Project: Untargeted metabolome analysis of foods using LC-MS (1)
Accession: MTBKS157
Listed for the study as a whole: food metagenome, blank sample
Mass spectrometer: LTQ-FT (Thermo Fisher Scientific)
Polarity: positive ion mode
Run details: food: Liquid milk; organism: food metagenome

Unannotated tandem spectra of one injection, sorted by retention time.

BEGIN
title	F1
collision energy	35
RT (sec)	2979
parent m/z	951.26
641.501; 2954
696.729; 2386
773.020; 2377
852.547; 7305
855.874; 3218
857.638; 2297
863.418; 2283
875.250; 4846
887.278; 2881
893.505; 4795
898.257; 3118
901.885; 6562
908.311; 2791
910.065; 2947
918.948; 10000
925.111; 6743
932.376; 4446
938.750; 1847
END

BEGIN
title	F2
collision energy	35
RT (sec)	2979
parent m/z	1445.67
511.609; 5527
586.233; 2532
601.064; 6123
1083.375; 3728
1095.734; 6582
1168.396; 5938
1171.175; 7773
1309.243; 4033
1316.056; 1209
1327.966; 9390
1360.705; 5972
1379.053; 10000
1386.178; 4333
1405.730; 1808
1410.163; 4724
1416.947; 6201
1417.767; 4177
1429.000; 4880
END

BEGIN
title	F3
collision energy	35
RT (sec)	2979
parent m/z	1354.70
492.381; 2083
681.126; 6431
740.650; 2201
794.409; 1854
834.548; 3040
898.654; 3103
938.751; 1533
1106.142; 1854
1118.789; 4229
1144.233; 5278
1257.588; 2949
1273.427; 7456
1283.859; 2825
1293.492; 2422
1325.747; 10000
1330.272; 4126
1338.768; 3330
1350.652; 3320
END

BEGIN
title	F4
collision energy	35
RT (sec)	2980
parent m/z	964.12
565.823; 479
617.943; 1010
636.736; 3564
669.689; 1284
681.623; 630
736.896; 1284
830.034; 4756
836.352; 947
882.554; 1843
889.252; 5645
913.139; 1338
922.187; 1097
930.921; 1405
934.105; 4033
939.157; 1415
940.314; 10000
947.801; 908
949.209; 3564
END

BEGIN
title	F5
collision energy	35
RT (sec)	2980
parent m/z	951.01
615.876; 1932
633.475; 1947
672.985; 2196
720.657; 1982
787.028; 2188
787.866; 3257
811.203; 2170
824.241; 8726
829.866; 6309
850.832; 6646
857.547; 2277
861.349; 5049
864.552; 3291
885.586; 2502
889.840; 3970
902.292; 2651
906.615; 4763
922.633; 10000
END

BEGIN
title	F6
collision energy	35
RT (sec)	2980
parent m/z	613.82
369.204; 4331
463.167; 10000
488.862; 1996
568.204; 2988
578.174; 3042
END

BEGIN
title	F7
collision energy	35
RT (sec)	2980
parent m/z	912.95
405.217; 792
662.413; 564
714.212; 6733
716.174; 436
720.518; 2207
743.070; 1664
751.705; 1559
756.847; 1426
837.692; 1517
841.641; 2112
857.241; 1193
868.312; 1744
884.374; 2471
887.761; 1483
897.265; 10000
898.859; 1027
901.394; 840
END

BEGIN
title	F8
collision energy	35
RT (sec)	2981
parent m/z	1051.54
496.906; 5557
825.580; 3328
851.451; 4436
925.223; 10000
1033.730; 6919
END

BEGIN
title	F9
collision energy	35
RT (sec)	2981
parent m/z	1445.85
419.078; 1315
638.921; 3904
670.717; 1740
864.718; 1487
882.569; 1305
959.386; 749
1152.890; 2281
1162.549; 1677
1263.858; 1741
1265.057; 930
1305.557; 2859
1316.126; 1052
1328.757; 3579
1405.501; 2527
1409.841; 10000
1417.912; 4392
1422.974; 2981
1428.041; 804
END

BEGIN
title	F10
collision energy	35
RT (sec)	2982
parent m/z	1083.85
439.243; 2480
630.436; 1760
643.489; 1434
706.476; 1622
858.719; 1987
915.621; 1351
1012.902; 5591
1066.026; 10000
1067.828; 3521
END

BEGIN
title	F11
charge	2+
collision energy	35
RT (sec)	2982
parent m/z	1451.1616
1294.044; 1537
1556.199; 1737
1617.017; 2407
1793.488; 2161
1891.536; 1628
1922.192; 1525
1923.459; 3401
1946.370; 2075
1950.365; 6636
1964.115; 2969
1966.306; 1483
1975.662; 2986
1986.183; 10000
1986.906; 1561
1990.935; 2189
1991.623; 3372
1993.019; 4314
1999.241; 5928
END

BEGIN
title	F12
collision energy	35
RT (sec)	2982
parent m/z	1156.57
355.417; 5430
378.389; 1991
490.352; 1160
568.444; 3831
599.237; 7104
646.548; 8481
672.315; 6353
732.555; 4160
831.836; 5537
839.581; 6772
862.484; 2159
887.058; 4492
983.774; 6201
1003.622; 2656
1015.806; 3074
1084.870; 2491
1106.910; 10000
1139.306; 6411
END

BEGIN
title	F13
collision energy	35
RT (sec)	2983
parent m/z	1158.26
554.616; 8193
691.780; 3665
891.966; 10000
893.431; 4021
897.824; 6055
925.521; 3115
1055.628; 5381
1059.286; 2690
1073.117; 4749
1080.967; 1714
END

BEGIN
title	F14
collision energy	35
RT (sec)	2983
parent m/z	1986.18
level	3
1855.728; 939
1858.837; 1309
1898.817; 1788
1901.970; 647
1914.736; 721
1916.689; 558
1936.484; 564
1942.023; 5542
1946.535; 10000
1961.998; 681
1962.976; 1224
1967.245; 665
1969.485; 644
1972.351; 1652
1974.105; 654
1978.516; 696
1979.822; 1486
1982.016; 544
END

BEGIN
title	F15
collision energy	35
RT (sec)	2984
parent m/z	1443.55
665.573; 1786
904.012; 570
1065.494; 9229
1095.108; 1140
1131.510; 789
1151.679; 1075
1185.824; 5044
1186.440; 1644
1200.433; 2216
1218.285; 2358
1336.712; 10000
1343.037; 1858
1343.750; 641
1377.312; 5576
1382.359; 2289
1397.591; 2896
1415.046; 2427
END

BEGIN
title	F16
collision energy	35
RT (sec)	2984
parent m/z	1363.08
676.603; 1681
732.508; 455
789.102; 9771
961.006; 710
1010.012; 762
1053.866; 2642
1118.117; 3518
1128.471; 1863
1232.846; 760
1249.646; 718
1269.317; 3201
1284.681; 3347
1290.912; 10000
1291.519; 558
END

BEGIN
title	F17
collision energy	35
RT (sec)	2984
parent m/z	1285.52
576.539; 1885
714.666; 1968
730.726; 1949
795.763; 2274
941.862; 1973
961.948; 2000
1039.359; 2324
1077.528; 2368
1094.613; 2119
1114.577; 2260
1151.969; 3838
1231.395; 4827
1254.389; 1804
1257.629; 4482
1258.447; 3064
1259.486; 2661
1260.718; 5220
1262.581; 10000
END

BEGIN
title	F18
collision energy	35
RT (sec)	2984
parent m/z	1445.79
714.438; 2537
940.839; 2942
1151.800; 4902
1153.189; 2111
1204.201; 2284
1282.907; 4402
1288.021; 2092
1308.079; 6548
1324.062; 4150
1340.315; 3188
1341.390; 2710
1377.959; 7246
1381.714; 10000
1386.976; 7129
1405.791; 6348
1406.812; 2710
1416.356; 9487
1424.636; 9863
END

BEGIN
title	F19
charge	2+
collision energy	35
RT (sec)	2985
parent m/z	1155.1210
1820.216; 2087
1901.574; 1504
1910.994; 10000
1913.098; 2494
1923.494; 3418
1937.225; 1313
1939.992; 1742
1942.944; 4048
1959.317; 1383
1963.185; 5908
1966.899; 1349
1968.062; 1434
1972.854; 9419
1978.033; 3232
1980.807; 2930
1983.092; 2474
1990.310; 7686
1998.995; 1350
END

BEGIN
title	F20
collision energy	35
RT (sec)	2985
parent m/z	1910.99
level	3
1048.935; 476
1701.881; 550
1750.087; 10000
1765.778; 476
1810.503; 454
1840.449; 475
1843.503; 628
1848.467; 6309
1874.038; 762
1880.681; 1260
1881.936; 8862
1893.085; 454
1899.467; 1376
1901.135; 630
1905.997; 1835
1909.369; 637
END

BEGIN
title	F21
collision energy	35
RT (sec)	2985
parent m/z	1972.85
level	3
1794.642; 1252
1821.593; 565
1861.046; 433
1887.018; 997
1903.866; 791
1904.604; 922
1906.441; 3772
1914.532; 412
1925.910; 5132
1929.639; 1759
1936.169; 443
1945.888; 1488
1949.979; 598
1959.923; 684
1961.260; 10000
1963.941; 502
1967.122; 1183
1970.597; 585
END

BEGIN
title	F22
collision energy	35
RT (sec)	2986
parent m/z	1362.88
535.723; 3828
750.898; 2749
856.399; 2620
920.410; 3303
1020.397; 2598
1102.090; 934
1131.747; 2446
1174.947; 3384
1228.764; 9014
1231.796; 1581
1248.674; 4702
1249.706; 2245
1268.138; 10000
1270.272; 1879
1282.514; 2468
1296.868; 2913
1319.196; 1920
1346.004; 3076
END

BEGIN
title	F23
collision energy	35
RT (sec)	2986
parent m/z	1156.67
411.491; 1633
483.238; 1090
513.956; 1633
658.737; 5718
666.654; 3840
766.627; 1155
784.589; 4124
1020.376; 10000
1034.509; 8784
1138.577; 1115
1139.663; 1159
END

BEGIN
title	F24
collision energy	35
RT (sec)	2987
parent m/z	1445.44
1048.516; 1475
1071.441; 1761
1095.577; 2761
1167.786; 1835
1203.746; 3452
1215.528; 1709
1263.642; 8677
1315.819; 1873
1347.378; 3293
1347.987; 4497
1381.691; 7515
1401.190; 4675
1405.211; 6968
1413.129; 1586
1423.524; 1111
1424.344; 10000
1428.099; 1465
1431.610; 2524
END

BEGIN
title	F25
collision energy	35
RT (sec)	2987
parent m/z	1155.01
442.706; 6128
548.002; 7202
549.310; 1700
719.583; 2103
880.532; 1685
1010.077; 1686
1023.448; 5352
1035.862; 4568
1037.870; 10000
1054.671; 2478
1055.900; 2808
1074.681; 8579
1093.579; 8130
1104.449; 9858
1108.438; 3870
1119.585; 3330
1132.432; 2081
1138.129; 2178
END

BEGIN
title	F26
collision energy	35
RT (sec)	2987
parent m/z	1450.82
940.352; 2563
1175.889; 2360
1238.379; 2720
1244.270; 3386
1258.211; 2695
1287.937; 3926
1292.998; 3289
1308.736; 2466
1310.354; 2756
1342.187; 2467
1412.289; 2634
1416.775; 4231
1419.187; 5625
1421.577; 5103
1427.843; 10000
1429.807; 5918
1432.838; 3044
1433.558; 2908
END

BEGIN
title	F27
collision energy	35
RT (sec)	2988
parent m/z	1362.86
545.695; 5464
647.352; 4988
831.721; 5586
833.825; 5596
994.014; 5088
1111.849; 4460
1117.818; 4702
1204.112; 3259
1214.028; 1043
1269.320; 4153
1270.071; 10000
1283.661; 5303
1302.768; 3914
1334.862; 1433
END

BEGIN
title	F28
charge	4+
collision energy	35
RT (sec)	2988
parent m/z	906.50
857.520; 7866
873.671; 8350
876.614; 5981
993.956; 6680
995.810; 6641
1066.683; 4731
1094.364; 10000
1131.327; 5913
1229.026; 6030
1916.070; 9028
1949.778; 6650
1952.941; 6602
1964.798; 9331
1968.765; 6816
1973.769; 5347
1982.032; 5913
1996.603; 4666
1999.259; 7202
END

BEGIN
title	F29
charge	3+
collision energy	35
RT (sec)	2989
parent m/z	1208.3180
799.534; 2190
1052.695; 3672
1131.320; 7695
1164.508; 4094
1285.873; 10000
1314.349; 4583
1361.902; 2812
1412.407; 4849
1490.679; 5596
1641.213; 7065
1779.431; 2759
1790.321; 2317
1940.490; 2064
1942.954; 3730
1960.041; 2052
1962.075; 2625
1976.153; 7314
1996.654; 5894
END

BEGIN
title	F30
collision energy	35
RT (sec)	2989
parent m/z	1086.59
617.050; 2930
754.926; 544
767.865; 813
836.443; 869
873.058; 678
899.855; 3042
1062.338; 10000
END

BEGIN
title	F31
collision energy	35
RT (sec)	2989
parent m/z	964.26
404.967; 2983
410.414; 3572
528.015; 2230
576.320; 2451
590.968; 4233
615.902; 2083
722.885; 6724
742.202; 4817
801.580; 3513
824.608; 2065
845.452; 2004
880.786; 2673
901.077; 3303
931.880; 1783
934.375; 3711
938.330; 10000
939.553; 2500
941.991; 6777
END

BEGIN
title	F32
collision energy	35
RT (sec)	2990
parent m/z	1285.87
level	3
557.052; 2145
558.366; 2208
740.523; 2539
888.354; 2905
914.174; 5840
936.372; 2542
975.193; 1823
1037.134; 4905
1064.525; 5586
1074.852; 3115
1081.906; 10000
1098.761; 2499
1109.153; 2886
1172.845; 1188
1197.006; 3386
1226.714; 3379
1262.991; 7441
1275.544; 1332
END

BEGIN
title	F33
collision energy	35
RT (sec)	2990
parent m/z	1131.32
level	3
497.601; 6655
746.530; 6719
834.577; 2485
888.436; 7852
910.660; 3333
916.570; 3093
917.631; 6284
928.670; 3904
966.811; 5117
981.804; 6606
1031.038; 6709
1046.667; 4805
1065.399; 3662
1072.394; 10000
1093.375; 8413
1098.733; 5205
1108.473; 3586
1109.791; 4824
END

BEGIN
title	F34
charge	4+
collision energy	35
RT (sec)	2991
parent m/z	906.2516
857.622; 1927
864.154; 790
873.594; 1343
876.575; 1798
994.066; 1334
995.691; 1021
1052.763; 764
1094.442; 2507
1164.434; 1267
1229.031; 1322
1285.949; 1090
1314.423; 895
1957.473; 922
1962.717; 783
1976.561; 1724
1982.492; 1304
1995.990; 10000
1997.233; 2069
END

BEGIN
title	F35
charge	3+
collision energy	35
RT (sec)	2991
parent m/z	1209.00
1052.672; 4290
1066.758; 3042
1131.091; 4712
1131.809; 6875
1164.933; 2852
1285.953; 9854
1286.824; 2803
1314.132; 2159
1314.865; 3818
1361.809; 3013
1362.894; 2493
1412.575; 4302
1490.976; 7134
1641.293; 4771
1641.976; 3547
1946.764; 2402
1956.444; 10000
1966.922; 8535
END

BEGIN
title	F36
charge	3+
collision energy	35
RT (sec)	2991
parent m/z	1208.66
799.714; 1554
995.693; 1669
1052.707; 3735
1066.648; 2252
1131.274; 10000
1151.450; 2661
1164.521; 5093
1165.877; 1771
1285.857; 8755
1314.347; 2866
1361.855; 3967
1412.586; 3252
1490.700; 7085
1641.333; 7720
1860.932; 1409
1901.216; 1859
1978.879; 1454
1995.885; 1495
END

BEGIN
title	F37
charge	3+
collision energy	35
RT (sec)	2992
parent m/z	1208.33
1052.649; 2247
1131.046; 3245
1285.623; 4805
1361.943; 1667
1490.479; 3113
1640.981; 2815
1926.202; 3018
1947.552; 2673
1956.196; 1896
1969.886; 3503
1974.858; 6934
1977.802; 2428
1980.206; 2632
1982.314; 6885
1987.327; 8486
1988.807; 10000
1991.367; 3999
1994.514; 3853
END

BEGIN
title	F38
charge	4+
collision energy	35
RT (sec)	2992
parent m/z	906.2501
857.455; 1364
864.362; 1410
873.675; 3699
876.689; 2705
994.238; 3521
995.683; 1886
1002.762; 1334
1066.785; 1660
1094.635; 5757
1131.128; 1781
1164.705; 2343
1229.644; 1537
1285.969; 2498
1314.498; 3003
1963.493; 2444
1976.039; 10000
1996.103; 1599
1997.921; 5723
END

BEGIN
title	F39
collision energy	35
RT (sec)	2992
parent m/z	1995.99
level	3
1870.584; 579
1894.999; 513
1912.961; 1283
1933.406; 2489
1936.895; 1160
1943.776; 1779
1947.389; 941
1954.603; 1205
1955.273; 511
1961.568; 576
1972.615; 5811
1976.143; 2053
1983.426; 1906
1986.562; 10000
1987.658; 1142
1989.057; 741
1989.666; 506
1991.807; 488
END

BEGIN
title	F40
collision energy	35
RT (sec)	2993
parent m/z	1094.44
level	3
711.563; 1981
756.096; 2150
780.039; 1324
844.684; 1804
879.287; 1338
880.342; 2429
885.162; 2253
916.675; 10000
978.671; 3323
1012.420; 2118
1013.249; 1647
1034.503; 1440
1055.687; 1672
1056.713; 2134
1060.570; 1538
1071.780; 1891
1074.564; 2642
1079.068; 4131
END

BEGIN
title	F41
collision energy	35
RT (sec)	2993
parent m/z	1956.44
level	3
1801.130; 1493
1847.084; 667
1897.239; 1199
1899.851; 478
1904.948; 525
1917.347; 542
1918.029; 1095
1933.424; 3120
1934.619; 10000
1935.427; 408
1938.877; 6016
1948.981; 3604
1951.355; 1200
END

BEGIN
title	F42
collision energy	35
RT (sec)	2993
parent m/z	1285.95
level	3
403.720; 2026
452.367; 2482
600.363; 1653
639.443; 1511
720.252; 1655
1046.368; 4805
1075.631; 6138
1124.019; 7832
1131.252; 6333
1154.994; 1804
1172.445; 2344
1180.731; 1689
1200.845; 4644
1204.123; 4270
1236.891; 10000
1252.713; 3301
1262.661; 2209
1272.359; 3013
END

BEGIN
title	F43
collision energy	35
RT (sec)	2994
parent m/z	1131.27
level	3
629.476; 1980
642.257; 2688
888.463; 4119
911.143; 2041
916.091; 3484
919.385; 2522
932.534; 2118
954.021; 2205
1028.408; 3008
1029.361; 1827
1035.688; 2419
1046.230; 5303
1049.414; 3621
1066.774; 3357
1098.784; 1949
1106.364; 2007
1116.969; 10000
1117.763; 2073
END

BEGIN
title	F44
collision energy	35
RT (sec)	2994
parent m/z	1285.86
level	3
497.457; 2168
648.061; 3145
737.655; 2349
810.848; 3740
851.972; 3157
891.567; 7139
927.736; 2727
962.128; 2600
1018.644; 2358
1059.100; 3123
1081.966; 2788
1098.825; 2727
1186.971; 4763
1200.552; 2238
1212.058; 3337
1226.725; 10000
1229.357; 5796
1249.503; 7661
END

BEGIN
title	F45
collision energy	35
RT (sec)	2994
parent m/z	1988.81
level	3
1827.505; 4775
1854.960; 4380
1866.377; 1013
1871.381; 727
1892.190; 1379
1904.205; 1494
1912.388; 951
1937.774; 1681
1956.971; 1558
1961.006; 648
1963.257; 665
1967.774; 608
1973.234; 2637
1974.973; 2010
1975.875; 546
1977.968; 6807
1979.258; 10000
1985.031; 1272
END

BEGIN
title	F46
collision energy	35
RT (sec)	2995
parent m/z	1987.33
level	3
1788.827; 1355
1894.609; 1432
1902.601; 2372
1928.034; 1705
1942.430; 1105
1945.429; 1808
1946.281; 10000
1948.603; 3596
1950.341; 1263
1952.558; 3315
1953.341; 3389
1960.695; 4819
1961.920; 3645
1963.523; 2368
1964.392; 7837
1979.834; 1097
1983.824; 2534
1985.102; 2181
END

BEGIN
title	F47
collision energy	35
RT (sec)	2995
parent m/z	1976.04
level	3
1841.254; 1592
1868.719; 1775
1891.387; 5244
1895.912; 1807
1908.163; 1886
1909.144; 4270
1921.466; 1635
1937.960; 2734
1948.612; 3809
1953.970; 2715
1955.794; 1771
1956.592; 3384
1959.581; 5801
1962.802; 4661
1963.441; 1732
1968.348; 10000
1969.859; 3806
1972.202; 2944
END

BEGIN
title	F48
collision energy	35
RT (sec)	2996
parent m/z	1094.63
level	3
608.533; 2927
628.523; 2683
660.592; 3083
753.456; 4297
862.749; 4355
885.611; 6890
920.838; 10000
971.295; 3403
981.196; 6177
991.122; 4851
997.428; 6523
1040.739; 4980
1045.135; 4204
1056.626; 4287
1062.266; 5786
1066.808; 2542
1074.687; 5684
1079.785; 5737
END

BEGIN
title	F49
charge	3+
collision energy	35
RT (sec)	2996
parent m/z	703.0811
626.397; 1331
664.207; 10000
834.312; 1562
939.267; 7861
995.775; 4695
1897.312; 488
1933.675; 585
1949.520; 870
1961.500; 781
1968.314; 1159
1973.793; 612
1975.039; 529
1976.224; 506
1979.167; 476
1990.310; 513
1991.278; 601
1993.022; 877
1998.445; 2681
END

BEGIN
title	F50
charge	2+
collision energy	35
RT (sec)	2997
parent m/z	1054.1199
939.231; 8013
941.226; 1628
956.547; 3899
995.781; 10000
1013.654; 1719
1094.767; 1864
1151.790; 4756
1152.876; 1713
1460.932; 4512
1462.032; 2120
1666.908; 2008
1668.016; 2157
1915.118; 2329
1928.997; 1997
1955.608; 1780
1979.883; 2273
1995.375; 2832
1997.732; 1646
END

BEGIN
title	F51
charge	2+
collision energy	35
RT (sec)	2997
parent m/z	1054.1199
936.579; 2079
1872.875; 3052
1890.936; 9453
1934.542; 2450
1952.504; 5527
1956.838; 8892
1962.473; 4673
1966.770; 3276
1971.583; 2091
1972.665; 6416
1977.033; 6113
1981.432; 2898
1988.535; 5435
1989.292; 10000
1991.201; 4150
1993.471; 4287
1994.704; 3716
1997.500; 6016
END

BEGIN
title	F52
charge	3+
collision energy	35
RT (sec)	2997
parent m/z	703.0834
664.108; 3804
939.093; 2549
995.515; 1458
1853.054; 1257
1879.879; 1948
1886.465; 1267
1909.841; 10000
1930.031; 1154
1945.465; 1614
1950.862; 3010
1961.564; 1300
1966.065; 2396
1968.453; 1417
1982.446; 1240
1993.972; 6816
1995.531; 1120
1996.340; 2700
1998.060; 3303
END

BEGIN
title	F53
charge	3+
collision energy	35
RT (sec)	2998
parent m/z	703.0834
588.905; 444
626.576; 1371
664.236; 10000
665.121; 600
834.234; 2020
939.061; 5601
939.662; 4604
995.542; 2239
996.160; 3296
1935.087; 475
1954.322; 491
1956.858; 735
1961.351; 504
1967.799; 2098
1977.343; 623
1978.597; 2681
1993.284; 2908
1999.112; 435
END

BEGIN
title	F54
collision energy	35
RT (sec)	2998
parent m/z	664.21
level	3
198.885; 567
404.700; 843
418.751; 1459
461.443; 1802
475.501; 569
517.915; 2812
556.434; 892
562.470; 587
574.344; 1324
588.799; 5073
590.316; 1877
590.983; 539
597.880; 1015
607.826; 559
617.154; 2598
626.420; 10000
647.501; 916
654.577; 951
END

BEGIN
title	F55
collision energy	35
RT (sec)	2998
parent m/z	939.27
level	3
697.272; 1459
715.630; 1465
720.152; 1687
730.983; 1538
738.733; 1388
745.380; 1592
776.458; 1464
777.793; 1584
788.833; 2164
810.679; 2136
841.752; 1805
864.696; 2031
865.477; 1561
873.635; 2018
882.806; 3137
916.502; 1998
925.013; 10000
925.823; 1473
END

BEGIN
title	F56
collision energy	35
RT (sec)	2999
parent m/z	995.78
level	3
353.078; 2795
719.573; 3640
730.524; 2496
781.586; 2578
785.511; 3342
793.756; 4028
825.202; 2983
832.876; 2681
833.773; 10000
840.831; 3787
864.439; 2915
867.247; 8369
897.870; 3782
921.732; 4451
930.698; 3716
938.438; 2737
939.481; 6558
982.062; 5190
END

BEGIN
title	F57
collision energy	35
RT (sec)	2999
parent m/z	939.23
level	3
641.968; 1755
663.357; 2211
728.081; 2172
738.591; 2754
759.891; 1638
777.168; 1908
788.481; 1708
810.582; 3997
817.021; 3242
825.356; 1510
841.621; 3086
858.420; 2147
867.884; 1425
874.339; 2257
875.243; 2573
882.431; 1564
920.995; 1586
925.402; 10000
END

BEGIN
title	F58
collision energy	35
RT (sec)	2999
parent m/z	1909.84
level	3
1783.897; 468
1797.170; 1362
1809.367; 663
1825.412; 404
1838.077; 765
1846.742; 448
1864.461; 4373
1866.746; 1505
1884.253; 5234
1890.494; 1910
1892.738; 506
1895.611; 3027
1905.688; 10000
END

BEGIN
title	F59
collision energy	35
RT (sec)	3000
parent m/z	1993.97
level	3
1914.867; 476
1916.791; 663
1918.169; 696
1919.357; 2690
1932.636; 931
1934.506; 543
1948.614; 1029
1962.087; 1075
1977.182; 645
1984.025; 418
1990.349; 10000
1991.128; 886
END

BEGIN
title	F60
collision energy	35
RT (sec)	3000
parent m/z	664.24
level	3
379.068; 857
432.765; 2092
475.520; 695
489.855; 1251
507.352; 1044
591.028; 655
591.713; 1148
617.219; 1512
626.474; 10000
END
